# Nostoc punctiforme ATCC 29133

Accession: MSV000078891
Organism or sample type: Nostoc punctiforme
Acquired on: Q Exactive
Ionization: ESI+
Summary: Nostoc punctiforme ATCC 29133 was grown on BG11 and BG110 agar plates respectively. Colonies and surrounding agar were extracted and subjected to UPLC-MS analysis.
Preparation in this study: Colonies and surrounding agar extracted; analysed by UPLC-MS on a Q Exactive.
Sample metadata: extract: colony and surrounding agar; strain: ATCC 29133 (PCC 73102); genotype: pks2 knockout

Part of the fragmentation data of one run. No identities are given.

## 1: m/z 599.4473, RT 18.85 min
599.446|1.000,515.317|0.317,597.431|0.131,516.320|0.073,107.967|0.069,277.920|0.023,260.930|0.022,192.944|0.019,175.953|0.012,173.078|0.011,243.940|0.009,69.045|0.009,89.060|0.006.

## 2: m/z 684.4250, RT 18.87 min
515.317|1.000,599.447|0.815,107.967|0.297,600.450|0.292,684.435|0.226,516.320|0.190,277.921|0.175,260.930|0.134,192.944|0.108,597.432|0.080,598.436|0.058,243.940|0.056,173.078|0.055,345.907|0.049,362.897|0.047,175.953|0.044,226.951|0.038,615.437|0.023.

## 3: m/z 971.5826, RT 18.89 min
971.579|1.000,915.519|0.738,916.522|0.521,107.967|0.201,277.921|0.167,969.538|0.145,362.897|0.140,819.510|0.097,462.039|0.073,467.201|0.072,198.973|0.071,192.944|0.070,914.510|0.070,243.941|0.069,377.062|0.039,599.447|0.039,917.533|0.038,107.955|0.036.

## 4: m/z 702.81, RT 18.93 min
107.967|1.000,277.921|0.690,192.944|0.412,362.897|0.234,355.068|0.201,75.044|0.111,243.941|0.089,226.951|0.087,223.062|0.071,359.026|0.067,299.060|0.066,429.087|0.049,89.060|0.031,59.050|0.030,563.501|0.028,81.070|0.022,447.875|0.021,119.085|0.021.

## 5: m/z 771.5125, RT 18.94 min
195.002|1.000,515.318|0.150,577.516|0.103,107.967|0.089,187.057|0.085,516.321|0.051,277.920|0.051,599.432|0.048,600.439|0.044,260.931|0.044,606.397|0.039,605.396|0.036,192.943|0.034,578.524|0.033,769.453|0.031,362.895|0.030,226.950|0.029,176.991|0.027.

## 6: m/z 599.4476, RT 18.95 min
599.446|1.000,515.317|0.138,597.432|0.135,107.967|0.068,516.320|0.026,277.921|0.023,260.931|0.021,192.943|0.020,175.954|0.012,243.941|0.011,173.078|0.010,69.045|0.010,226.951|0.008.

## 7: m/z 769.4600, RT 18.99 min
195.002|1.000,599.445|0.888,187.057|0.752,515.317|0.562,107.967|0.535,769.461|0.451,605.396|0.436,277.921|0.371,600.450|0.344,606.398|0.236,192.944|0.203,260.931|0.201,516.321|0.151,362.896|0.141,578.519|0.137,577.516|0.134,226.950|0.132,345.910|0.132.

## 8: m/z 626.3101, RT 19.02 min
541.333|1.000,542.336|0.346,626.303|0.118,107.967|0.052,624.454|0.029,89.060|0.024,71.086|0.021,543.336|0.020,103.039|0.017,133.086|0.016,59.050|0.015,85.102|0.013,369.792|0.013,475.281|0.012.

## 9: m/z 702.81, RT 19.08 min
107.967|1.000,277.921|0.652,192.944|0.410,362.898|0.260,226.950|0.113,75.044|0.086,243.940|0.073,563.501|0.047,59.050|0.044,173.078|0.028,260.109|0.017,158.962|0.016,467.201|0.015,95.085|0.015,71.086|0.015,83.086|0.014,85.101|0.014,475.277|0.013.

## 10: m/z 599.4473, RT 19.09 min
599.446|1.000,597.431|0.140,107.967|0.067,515.317|0.047,260.931|0.025,277.920|0.021,192.943|0.021,541.334|0.020,173.078|0.015,243.940|0.014,175.954|0.012,516.323|0.011,69.045|0.010,226.951|0.008,92.046|0.005.

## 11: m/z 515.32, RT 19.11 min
515.317|1.000,107.967|0.355,513.416|0.127,192.944|0.095,260.931|0.060,226.951|0.058,175.954|0.055,277.921|0.050,513.347|0.037,431.187|0.033,158.963|0.031,89.060|0.024,243.941|0.022,475.278|0.022,90.977|0.020,133.086|0.013,57.071|0.007,269.865|0.006.

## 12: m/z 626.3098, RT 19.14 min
541.332|1.000,542.336|0.320,626.304|0.049,543.338|0.023,107.967|0.022,624.450|0.021,89.060|0.011.

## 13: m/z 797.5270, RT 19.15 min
195.002|1.000,541.333|0.440,542.336|0.205,603.533|0.091,543.340|0.047,604.537|0.045,73.029|0.040,625.516|0.039,107.967|0.037,196.006|0.027,467.203|0.027,626.515|0.024,89.060|0.019,277.921|0.017,795.533|0.016,81.070|0.016,92.040|0.010.

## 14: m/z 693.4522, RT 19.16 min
693.453|1.000,541.333|0.744,354.842|0.212,505.348|0.188,542.335|0.120,269.865|0.112,467.203|0.094,107.967|0.093,437.211|0.077,211.093|0.061,439.820|0.059,506.353|0.056,219.174|0.038,59.050|0.035,691.275|0.022,577.521|0.021,227.127|0.019,578.519|0.018.

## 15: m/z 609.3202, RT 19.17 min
541.333|1.000,542.336|0.343,255.231|0.094,355.069|0.067,107.967|0.063,354.842|0.045,89.060|0.041,269.865|0.039,543.340|0.037,467.206|0.037,299.068|0.030,433.364|0.027,607.393|0.026,133.086|0.025,356.070|0.024,57.071|0.023,545.340|0.019,475.283|0.013.

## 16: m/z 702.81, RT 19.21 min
107.967|1.000,277.921|0.674,192.944|0.415,362.898|0.237,226.951|0.139,243.941|0.113,260.110|0.049,467.204|0.045,563.503|0.044,359.027|0.039,355.069|0.038,59.050|0.038,367.294|0.035,96.045|0.035,173.078|0.035,75.045|0.032,158.963|0.031,92.039|0.020.

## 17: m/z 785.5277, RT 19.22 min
195.002|1.000,107.967|0.205,277.920|0.153,192.944|0.086,591.532|0.068,362.897|0.066,614.460|0.042,592.536|0.037,613.448|0.034,196.006|0.034,467.203|0.026,176.992|0.021,124.086|0.018,95.086|0.014,92.046|0.012.

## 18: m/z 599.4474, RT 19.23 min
599.447|1.000,597.432|0.140,107.967|0.091,515.318|0.032,277.921|0.028,260.931|0.027,192.944|0.023,226.950|0.020,243.941|0.017,173.078|0.017,175.953|0.015,69.045|0.010,437.396|0.009,475.281|0.008,158.963|0.007,90.977|0.006.

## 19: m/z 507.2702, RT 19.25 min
467.203|1.000,507.267|0.548,355.078|0.199,107.967|0.096,468.206|0.093,89.060|0.060,311.088|0.058,96.995|0.051,57.070|0.037,71.086|0.031,198.964|0.030,242.954|0.026,120.011|0.023,339.157|0.022,250.901|0.021,133.086|0.019,192.944|0.019,145.122|0.018.

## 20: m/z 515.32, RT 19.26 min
515.317|1.000,107.967|0.749,513.413|0.438,192.944|0.178,260.931|0.128,226.951|0.126,175.954|0.113,277.921|0.094,475.279|0.089,158.964|0.080,513.344|0.072,243.941|0.061,90.977|0.059,89.060|0.058,133.086|0.028,123.940|0.028,57.071|0.025,71.086|0.024.

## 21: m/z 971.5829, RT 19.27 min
971.579|1.000,467.203|0.171,969.673|0.115,897.505|0.075,898.512|0.048,915.512|0.048,277.921|0.046,819.506|0.043,938.582|0.041,362.899|0.036,462.039|0.028,916.520|0.016,939.593|0.016,599.445|0.015,192.944|0.015,92.039|0.015,803.481|0.013,468.208|0.011.

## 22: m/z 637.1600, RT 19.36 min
467.203|1.000,468.206|0.278,355.078|0.103,635.148|0.077,586.431|0.066,107.967|0.055,560.448|0.038,469.206|0.037,587.433|0.031,226.950|0.030,312.197|0.023,59.050|0.023,243.940|0.023,311.088|0.022,262.213|0.021,158.963|0.020,199.168|0.019,561.451|0.017.

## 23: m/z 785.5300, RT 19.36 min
195.002|1.000,107.967|0.188,277.921|0.125,591.533|0.081,192.944|0.074,362.898|0.053,467.202|0.050,613.450|0.042,196.005|0.037,614.460|0.033,115.075|0.028,592.536|0.025,176.992|0.022,124.087|0.020,475.277|0.017,95.086|0.016,243.940|0.010.

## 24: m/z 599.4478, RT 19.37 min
599.447|1.000,597.431|0.144,107.967|0.083,277.921|0.027,260.931|0.026,243.940|0.025,226.950|0.025,192.944|0.021,515.317|0.019,175.953|0.016,475.281|0.011,173.078|0.011,158.963|0.010,69.045|0.009,511.375|0.006.

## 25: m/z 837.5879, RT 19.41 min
837.588|1.000,107.967|0.146,173.078|0.143,467.205|0.136,226.951|0.116,599.448|0.112,277.922|0.080,243.941|0.071,260.931|0.065,192.944|0.044,311.293|0.043,345.910|0.043,613.462|0.042,600.455|0.041,92.046|0.024,283.262|0.021,255.231|0.021,174.081|0.019.

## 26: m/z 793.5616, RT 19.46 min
793.568|1.000,198.973|0.402,603.532|0.306,311.293|0.180,604.536|0.167,467.203|0.102,69.045|0.069,107.967|0.055,605.539|0.052,541.415|0.039,791.552|0.039,349.181|0.035,265.252|0.031,109.101|0.020,95.086|0.019,83.086|0.019,89.060|0.019,348.162|0.018.

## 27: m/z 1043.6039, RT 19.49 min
1043.602|1.000,467.203|0.872,468.205|0.165,277.922|0.040,469.207|0.032,362.897|0.031,355.080|0.028,599.449|0.024,226.950|0.014,1041.586|0.013,107.967|0.011,807.516|0.010,243.942|0.010.

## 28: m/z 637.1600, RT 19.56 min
467.203|1.000,468.206|0.272,635.146|0.131,355.078|0.096,107.967|0.037,469.203|0.035,226.951|0.030,311.089|0.022,312.196|0.021,635.410|0.015,243.941|0.014,356.082|0.014,59.050|0.014,158.963|0.014,199.168|0.014,133.085|0.013,397.274|0.012.

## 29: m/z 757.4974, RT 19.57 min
195.002|1.000,563.502|0.116,467.203|0.106,564.503|0.051,585.482|0.034,468.205|0.033,196.005|0.029,283.262|0.027,757.490|0.025,107.967|0.024,176.992|0.023,89.060|0.020,133.086|0.016,586.487|0.015,95.086|0.015,469.203|0.015,85.101|0.012,109.101|0.011.

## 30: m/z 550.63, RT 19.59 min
467.203|1.000,550.626|0.496,459.360|0.144,205.158|0.126,355.079|0.105,107.967|0.097,243.941|0.078,468.206|0.053,460.363|0.046,119.085|0.045,95.086|0.036,158.963|0.034,226.951|0.034,109.101|0.032,175.953|0.032,81.070|0.027,121.101|0.026,177.163|0.026.

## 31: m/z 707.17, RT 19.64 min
705.509|1.000,707.165|0.545,467.203|0.217,73.029|0.198,468.206|0.106,261.130|0.090,89.060|0.050,107.967|0.042,469.204|0.040,133.085|0.039,260.110|0.012,355.076|0.011,205.107|0.011,85.101|0.011,217.104|0.010.

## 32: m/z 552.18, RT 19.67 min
467.203|1.000,550.626|0.403,468.206|0.316,459.360|0.128,355.078|0.124,205.158|0.114,469.203|0.057,460.363|0.057,107.967|0.050,119.085|0.039,95.086|0.032,121.101|0.030,311.089|0.028,473.341|0.027,109.101|0.025,171.116|0.023,147.116|0.022,123.116|0.021.

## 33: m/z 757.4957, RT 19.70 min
195.002|1.000,467.203|0.144,563.501|0.108,468.205|0.046,564.505|0.045,585.484|0.037,757.494|0.028,196.006|0.023,107.967|0.022,176.992|0.019,755.598|0.018,89.060|0.017,83.086|0.014,283.261|0.013,586.486|0.012,469.202|0.012,109.101|0.012,95.086|0.011.

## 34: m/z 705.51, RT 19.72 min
705.510|1.000,467.203|0.377,261.130|0.113,468.206|0.107,260.109|0.080,355.070|0.056,357.065|0.046,615.240|0.038,356.069|0.036,469.204|0.031,107.967|0.030,223.062|0.029,361.025|0.027,226.951|0.027,91.058|0.025,359.028|0.024,703.499|0.020,360.029|0.019.

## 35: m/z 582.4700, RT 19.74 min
368.351|1.000,283.262|0.290,369.354|0.253,123.117|0.235,582.469|0.230,107.967|0.160,226.950|0.152,243.941|0.117,311.293|0.083,327.195|0.062,284.265|0.059,158.964|0.051,175.954|0.048,89.060|0.046,260.931|0.041,394.364|0.036,328.320|0.035,81.070|0.032.

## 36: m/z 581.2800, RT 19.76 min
368.350|1.000,581.275|0.426,283.262|0.299,123.117|0.184,327.195|0.089,311.293|0.075,107.967|0.060,89.060|0.049,394.367|0.036,133.085|0.035,328.319|0.033,115.039|0.025,243.940|0.024,81.070|0.023,133.049|0.023,579.431|0.021,85.101|0.021,102.091|0.020.

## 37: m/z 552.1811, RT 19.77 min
467.203|1.000,550.626|0.401,468.206|0.302,355.077|0.147,459.360|0.107,205.158|0.085,107.967|0.060,469.203|0.052,460.362|0.044,119.085|0.039,311.087|0.034,243.941|0.033,95.086|0.032,473.344|0.030,121.101|0.026,356.081|0.023,109.101|0.023,89.060|0.022.

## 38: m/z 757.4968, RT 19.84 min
195.002|1.000,467.203|0.146,563.501|0.103,468.208|0.047,564.507|0.038,585.484|0.032,196.005|0.032,176.992|0.029,757.493|0.019,107.967|0.018,755.597|0.016,469.203|0.015,586.487|0.015,95.086|0.014,89.060|0.013,85.101|0.012.

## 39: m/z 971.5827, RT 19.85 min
971.576|1.000,897.507|0.506,467.203|0.418,938.586|0.352,969.675|0.334,898.510|0.267,939.586|0.264,858.450|0.104,819.501|0.073,896.503|0.065,468.206|0.062,243.940|0.062,734.429|0.060,859.448|0.057,226.950|0.033,953.566|0.033,899.510|0.029,869.513|0.028.

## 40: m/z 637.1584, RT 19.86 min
467.203|1.000,468.206|0.303,355.078|0.114,226.951|0.073,469.203|0.060,107.967|0.050,312.194|0.047,243.939|0.038,158.964|0.028,262.213|0.026,311.088|0.024,397.274|0.021,89.060|0.021,313.179|0.019,59.050|0.019,133.085|0.018,356.079|0.018,635.409|0.018.

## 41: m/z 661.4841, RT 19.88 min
661.484|1.000,217.104|0.425,467.203|0.122,218.107|0.038,468.207|0.033,107.967|0.029,59.050|0.024,659.475|0.021,339.157|0.018,311.257|0.016,216.084|0.015,243.941|0.015,59.061|0.014,355.078|0.013,89.060|0.013,495.265|0.009,111.117|0.009,173.078|0.008.

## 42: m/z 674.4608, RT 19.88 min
323.184|1.000,267.122|0.902,415.173|0.526,471.236|0.418,433.184|0.384,527.298|0.364,324.187|0.163,528.301|0.156,416.176|0.132,268.125|0.123,472.239|0.119,489.246|0.105,434.187|0.093,107.967|0.066,379.247|0.065,467.203|0.063,583.364|0.042,219.174|0.041.

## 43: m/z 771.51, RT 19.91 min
195.002|1.000,467.203|0.305,226.951|0.135,243.941|0.103,577.518|0.086,107.967|0.051,578.523|0.048,771.499|0.032,158.964|0.031,599.499|0.029,260.931|0.025,196.005|0.024,90.977|0.020,71.086|0.019,415.277|0.019,57.071|0.018,95.086|0.017,328.916|0.011.

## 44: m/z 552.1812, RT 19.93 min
467.203|1.000,550.627|0.488,468.206|0.311,355.077|0.127,107.967|0.083,205.158|0.068,459.359|0.062,469.207|0.060,89.060|0.046,243.941|0.040,59.061|0.034,311.089|0.033,460.366|0.032,473.339|0.031,119.086|0.030,415.276|0.026,109.101|0.025,158.963|0.025.

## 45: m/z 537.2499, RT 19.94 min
537.250|1.000,283.262|0.651,467.203|0.251,299.061|0.218,223.063|0.157,468.207|0.121,89.060|0.057,469.205|0.056,355.079|0.045,133.086|0.044,107.967|0.041,535.402|0.038,300.060|0.037,167.055|0.032,497.322|0.028,495.261|0.023,455.255|0.021,57.070|0.018.

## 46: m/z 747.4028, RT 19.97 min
679.415|1.000,680.418|0.467,304.135|0.106,681.420|0.031,467.204|0.024,305.158|0.023,678.405|0.023,89.060|0.021,677.398|0.019,303.142|0.019,259.169|0.019,59.061|0.014,217.105|0.013,133.085|0.013,85.076|0.010.

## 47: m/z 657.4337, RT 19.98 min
267.121|1.000,323.184|0.999,415.173|0.486,259.168|0.337,527.298|0.299,471.236|0.281,324.187|0.189,268.125|0.134,528.302|0.123,416.176|0.118,260.172|0.109,433.183|0.094,472.239|0.076,89.060|0.067,219.173|0.062,133.086|0.052,149.059|0.040,379.246|0.039.

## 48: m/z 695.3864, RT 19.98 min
639.348|1.000,640.352|0.344,693.479|0.219,467.204|0.144,291.135|0.043,107.967|0.041,59.050|0.039,473.247|0.038,226.951|0.037,468.207|0.036,637.332|0.030,59.061|0.030,243.940|0.029,583.280|0.023,638.343|0.018,339.155|0.018,101.071|0.018,641.349|0.017.

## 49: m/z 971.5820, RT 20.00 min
971.575|1.000,897.509|0.863,467.203|0.609,898.513|0.523,969.653|0.229,938.585|0.195,680.422|0.156,819.510|0.154,679.415|0.147,858.442|0.135,857.440|0.125,243.940|0.125,939.582|0.120,859.448|0.100,869.512|0.092,896.497|0.089,468.208|0.080,681.421|0.055.

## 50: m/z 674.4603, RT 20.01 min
323.184|1.000,267.121|0.905,415.173|0.554,527.298|0.430,471.236|0.392,433.184|0.369,324.187|0.214,528.302|0.143,268.125|0.138,472.240|0.127,416.176|0.120,489.246|0.117,434.187|0.087,259.168|0.064,379.245|0.062,583.360|0.048,219.173|0.043,490.248|0.031.

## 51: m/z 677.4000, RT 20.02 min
677.399|1.000,267.121|0.192,323.184|0.191,324.187|0.185,268.125|0.122,416.176|0.105,528.302|0.095,472.239|0.078,415.173|0.070,434.187|0.065,467.206|0.052,433.183|0.049,325.189|0.046,417.178|0.040,471.237|0.037,529.307|0.035,473.242|0.031,527.299|0.030.

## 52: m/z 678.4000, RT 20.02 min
678.401|1.000,467.202|0.077,268.124|0.061,267.122|0.054,468.208|0.052,316.907|0.042,114.083|0.039,204.252|0.037,528.298|0.037,347.272|0.036,196.889|0.036.

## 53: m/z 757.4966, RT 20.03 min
195.002|1.000,467.203|0.188,563.501|0.091,468.207|0.051,564.504|0.049,585.480|0.038,196.006|0.031,469.204|0.022,757.496|0.022,176.991|0.018,243.941|0.015,226.950|0.014,83.086|0.013,71.086|0.012,89.060|0.012,107.967|0.012,603.491|0.012,59.061|0.011.

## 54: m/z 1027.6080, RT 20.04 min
1027.606|1.000,467.203|0.415,468.206|0.105,226.951|0.041,243.940|0.040,940.599|0.038,92.046|0.018,679.413|0.017,941.589|0.015,1025.588|0.013,603.174|0.011,469.202|0.011,107.967|0.011,972.541|0.010,599.451|0.010,158.964|0.009,497.865|0.008,238.015|0.008.

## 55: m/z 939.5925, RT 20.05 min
939.591|1.000,467.204|0.128,226.950|0.055,243.941|0.051,479.333|0.025,107.967|0.017,468.207|0.017,599.447|0.016,158.963|0.010,661.406|0.010,937.580|0.009,260.109|0.007,260.933|0.007,465.215|0.007,351.249|0.006,523.919|0.006,600.449|0.006,840.598|0.005.

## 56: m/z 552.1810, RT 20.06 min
467.203|1.000,550.626|0.436,468.206|0.306,355.077|0.124,469.204|0.061,459.361|0.055,107.967|0.053,125.096|0.045,205.158|0.041,243.940|0.037,311.090|0.037,59.061|0.037,460.366|0.027,89.060|0.027,226.951|0.027,95.086|0.024,356.082|0.023,107.085|0.022.

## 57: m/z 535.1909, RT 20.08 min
467.203|1.000,468.206|0.251,355.079|0.127,299.060|0.075,107.967|0.065,89.060|0.046,226.950|0.046,73.029|0.043,158.963|0.038,243.941|0.036,469.200|0.035,533.380|0.033,133.086|0.033,311.089|0.028,90.977|0.023,59.061|0.023,167.055|0.022,356.082|0.021.

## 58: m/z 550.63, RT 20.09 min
467.203|1.000,550.626|0.451,243.941|0.100,355.078|0.097,107.967|0.094,468.206|0.069,226.950|0.043,459.361|0.043,158.963|0.040,175.953|0.038,125.096|0.038,205.158|0.033,59.061|0.032,90.977|0.028,311.088|0.024,469.203|0.021,345.237|0.021,89.060|0.019.

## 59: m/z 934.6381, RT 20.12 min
415.173|1.000,527.298|0.851,471.236|0.711,563.224|0.431,467.203|0.353,581.236|0.290,619.287|0.283,657.289|0.281,528.302|0.249,416.177|0.227,675.349|0.203,656.281|0.192,472.239|0.158,731.416|0.148,583.361|0.129,625.265|0.126,520.205|0.122,676.352|0.118.

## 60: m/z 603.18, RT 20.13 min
467.203|1.000,468.206|0.246,601.455|0.123,355.078|0.119,89.060|0.084,133.086|0.051,226.951|0.051,109.101|0.041,107.967|0.039,57.071|0.033,71.086|0.033,243.941|0.032,560.501|0.027,158.963|0.025,95.086|0.024,97.101|0.024,311.088|0.024,81.070|0.024.

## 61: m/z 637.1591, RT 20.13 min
467.203|1.000,468.206|0.263,355.078|0.106,226.951|0.059,469.201|0.042,312.195|0.040,107.967|0.036,311.089|0.026,158.964|0.024,243.941|0.023,635.408|0.021,262.214|0.019,59.050|0.019,397.275|0.019,356.082|0.018,90.977|0.017,89.060|0.017,133.086|0.016.

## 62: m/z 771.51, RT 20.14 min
195.002|1.000,467.203|0.417,226.951|0.109,577.515|0.094,243.941|0.052,107.967|0.034,578.522|0.029,599.497|0.028,196.006|0.026,468.206|0.023,176.992|0.020,158.963|0.019,95.085|0.019,90.977|0.016,71.086|0.011.

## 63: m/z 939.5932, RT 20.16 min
939.592|1.000,467.204|0.114,468.205|0.030,226.951|0.029,479.333|0.020,243.941|0.016,661.407|0.007,633.391|0.007,937.563|0.006,599.446|0.005.

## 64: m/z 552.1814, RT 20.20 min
467.203|1.000,550.627|0.368,468.206|0.333,355.078|0.142,469.203|0.061,125.096|0.037,311.089|0.037,107.967|0.037,459.359|0.036,205.158|0.026,356.081|0.021,483.178|0.019,198.964|0.019,243.940|0.018,158.963|0.017,89.060|0.016,226.950|0.016,107.085|0.015.

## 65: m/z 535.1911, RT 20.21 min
467.203|1.000,468.206|0.259,355.078|0.132,299.060|0.047,533.388|0.037,73.029|0.037,107.967|0.035,311.089|0.030,89.060|0.030,469.203|0.029,226.951|0.028,133.086|0.026,158.964|0.020,243.940|0.018,356.081|0.018,167.056|0.015,300.885|0.015,198.964|0.015.

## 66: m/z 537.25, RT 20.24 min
537.250|1.000,299.060|0.533,223.063|0.523,467.203|0.491,468.206|0.259,469.203|0.120,355.078|0.096,300.061|0.075,225.042|0.061,415.035|0.052,167.055|0.052,418.993|0.042,224.063|0.039,281.050|0.033,89.060|0.033,356.082|0.029,311.090|0.029,107.967|0.028.

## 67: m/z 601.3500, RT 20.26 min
601.351|1.000,467.203|0.647,599.447|0.504,243.940|0.077,226.951|0.073,355.079|0.060,89.060|0.052,107.967|0.047,158.964|0.042,133.086|0.032,560.503|0.020,90.977|0.020,407.843|0.017,175.954|0.016,177.111|0.015,109.101|0.014,311.090|0.014,85.101|0.008.

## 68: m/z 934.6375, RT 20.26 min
415.173|1.000,527.298|0.854,471.235|0.811,563.224|0.406,581.235|0.306,528.302|0.298,416.177|0.258,467.203|0.254,675.350|0.247,619.287|0.237,731.413|0.210,472.239|0.197,564.229|0.142,583.363|0.120,676.354|0.112,582.237|0.111,219.173|0.097,732.414|0.095.

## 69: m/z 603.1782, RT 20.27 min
467.203|1.000,601.351|0.652,468.206|0.260,355.078|0.133,601.453|0.080,311.088|0.033,469.202|0.033,89.060|0.033,226.950|0.031,107.967|0.027,95.086|0.026,133.085|0.022,242.954|0.021,57.070|0.020,158.962|0.019,109.101|0.019,407.844|0.019,243.940|0.017.

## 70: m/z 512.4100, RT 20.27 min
89.060|1.000,133.086|0.743,469.204|0.272,177.112|0.255,85.101|0.212,71.086|0.211,470.205|0.204,107.967|0.203,57.070|0.186,357.076|0.083,257.247|0.081,173.078|0.076,117.091|0.065,327.200|0.065,97.101|0.061,87.044|0.055,73.065|0.054,99.117|0.053.

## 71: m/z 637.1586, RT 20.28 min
467.203|1.000,468.206|0.286,355.078|0.110,226.950|0.063,469.202|0.039,312.197|0.037,635.394|0.031,311.088|0.030,552.273|0.021,579.259|0.021,635.128|0.020,107.967|0.019,59.050|0.018,133.086|0.017,198.964|0.017,158.963|0.017,243.941|0.016,621.266|0.016.

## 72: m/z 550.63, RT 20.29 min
467.203|1.000,550.626|0.350,355.078|0.112,468.206|0.073,107.967|0.051,243.940|0.043,125.096|0.029,311.088|0.028,459.359|0.024,469.204|0.023,158.963|0.021,483.177|0.019,205.158|0.017,175.953|0.016,226.950|0.016,107.085|0.015,59.061|0.013,90.976|0.012.

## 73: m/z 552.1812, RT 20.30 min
467.203|1.000,550.626|0.312,468.206|0.280,355.078|0.133,469.204|0.058,311.089|0.035,125.096|0.030,107.967|0.030,459.361|0.026,198.964|0.019,483.180|0.019,205.158|0.019,356.082|0.018,107.086|0.015,460.364|0.013,89.060|0.013,71.086|0.012,242.953|0.011.

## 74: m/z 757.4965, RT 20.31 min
195.002|1.000,467.203|0.272,563.501|0.109,468.207|0.083,564.505|0.051,469.204|0.034,196.006|0.033,585.483|0.033,757.489|0.023,176.992|0.018,355.079|0.014,95.086|0.014,586.484|0.014,109.101|0.012,89.060|0.012.
